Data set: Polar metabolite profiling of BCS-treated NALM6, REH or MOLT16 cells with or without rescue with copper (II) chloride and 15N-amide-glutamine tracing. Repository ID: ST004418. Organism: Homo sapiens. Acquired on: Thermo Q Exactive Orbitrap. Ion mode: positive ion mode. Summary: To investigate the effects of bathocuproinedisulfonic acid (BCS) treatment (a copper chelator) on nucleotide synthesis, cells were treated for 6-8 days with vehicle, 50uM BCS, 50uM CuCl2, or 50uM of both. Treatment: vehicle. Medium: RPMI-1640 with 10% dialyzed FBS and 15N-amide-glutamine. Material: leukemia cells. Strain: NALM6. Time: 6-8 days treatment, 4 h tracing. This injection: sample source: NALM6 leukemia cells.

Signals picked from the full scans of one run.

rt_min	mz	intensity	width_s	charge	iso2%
7.19	273.071	1.9e5	13	-	-
7.19	190.084	1.5e5	12	-	-
7.19	161.165	1.3e5	22	-	-
7.19	410.967	1.3e5	13	-	-
7.19	186.040	1.2e5	13	-	-
7.19	164.092	1.2e5	18	-	-
7.19	776.960	1.1e5	7	-	-
7.19	243.110	1.1e5	9	-	-
7.19	248.112	1.0e5	16	-	-
7.19	722.506	9.5e4	25	-	-
7.19	213.087	9.1e4	21	-	-
7.19	258.107	8.7e4	10	-	-
7.19	415.096	7.8e4	10	-	-
7.19	241.081	7.5e4	9	-	-
7.19	237.163	7.3e4	187	-	-
7.19	295.052	5.3e4	16	-	-
7.22	261.143	6.5e5	12	1	-
7.22	116.066	6.3e5	12	-	-
7.22	127.050	6.0e5	13	-	-
7.22	187.108	5.2e5	13	-	-
7.22	257.076	4.5e5	16	1	-
7.22	214.032	3.1e5	13	-	-
7.22	230.186	2.9e5	10	-	-
7.22	245.076	2.9e5	16	-	-
7.22	271.091	2.0e5	16	-	-
7.22	116.063	1.8e5	16	-	-
7.22	387.101	1.8e5	18	-	-
7.22	289.102	1.8e5	15	-	-
7.22	227.066	1.4e5	15	-	-
7.22	116.079	1.4e5	19	-	-
7.22	784.952	1.3e5	12	-	-
7.22	305.096	1.3e5	15	-	-
7.22	307.112	1.2e5	22	-	-
7.22	116.061	1.0e5	10	-	-
7.22	317.085	1.0e5	16	-	-
7.22	559.996	1.0e5	10	-	-
7.22	259.105	8.8e4	10	-	-
7.22	168.069	8.3e4	31	-	-
7.22	822.911	6.4e4	7	-	-
7.22	195.077	6.0e4	18	-	-
7.22	183.077	5.8e4	35	-	-
7.22	368.007	5.3e4	10	-	-
7.24	217.082	4.9e5	13	-	-
7.24	304.149	1.2e5	10	-	-
7.24	236.998	1.1e5	15	-	-
7.24	121.040	1.0e5	12	-	-
7.24	256.081	8.5e4	13	-	-
7.24	231.133	7.4e4	10	-	-
7.24	288.069	7.4e4	12	-	-
7.24	176.128	7.0e4	12	-	-
7.24	602.995	6.3e4	9	-	-
7.24	146.081	6.0e4	25	-	-
7.26	258.060	2.6e5	13	-	-
7.26	160.133	1.6e5	24	-	-
7.26	109.040	1.5e5	12	-	-
7.26	205.082	1.1e5	12	-	-
7.26	297.068	9.8e4	12	-	-
7.26	194.048	9.7e4	19	-	-
7.26	320.077	9.1e4	16	-	-
7.26	425.139	8.7e4	9	-	-
7.26	202.180	7.7e4	97	-	-
7.26	96.044	5.5e4	58	-	-
7.29	184.061	3.6e5	40	-	-
7.29	367.003	3.5e5	13	-	-
7.29	303.081	2.7e5	13	-	-
7.29	190.108	2.2e5	18	-	-
7.29	88.112	1.9e5	31	-	-
7.29	191.103	1.9e5	18	-	-
7.29	154.050	1.8e5	146	-	-
7.29	128.071	1.5e5	15	-	-
7.29	158.093	1.4e5	18	-	-
7.29	361.123	1.3e5	19	-	-
7.29	143.045	1.1e5	15	-	-
7.29	277.054	9.7e4	21	-	-
7.29	218.066	9.3e4	24	-	-
7.29	283.078	8.5e4	22	-	-
7.29	501.390	8.2e4	24	-	-
7.29	188.092	7.8e4	41	-	-
7.29	243.098	7.6e4	24	-	-
7.29	327.157	7.4e4	13	-	-
7.29	188.056	6.8e4	9	-	-
7.29	295.210	6.6e4	43	-	-
7.29	331.062	6.2e4	7	-	-
7.29	152.034	5.6e4	40	-	-
7.31	75.076	6.2e5	21	-	-
7.31	538.005	4.6e5	10	1	-
7.31	121.081	4.0e5	19	-	-
7.31	241.154	3.9e5	24	1	-
7.31	272.075	3.8e5	19	1	-
7.31	421.144	3.0e5	10	-	-
7.31	328.062	2.8e5	12	-	-
7.31	434.127	2.1e5	15	-	-
7.31	157.097	2.0e5	16	-	-
7.31	278.099	1.8e5	15	-	-
7.31	199.072	1.4e5	13	-	-
7.31	373.122	1.4e5	12	-	-
7.31	233.065	1.3e5	15	-	-
7.31	371.052	1.3e5	10	-	-
7.31	636.038	1.3e5	9	-	-
7.31	432.148	1.1e5	9	-	-
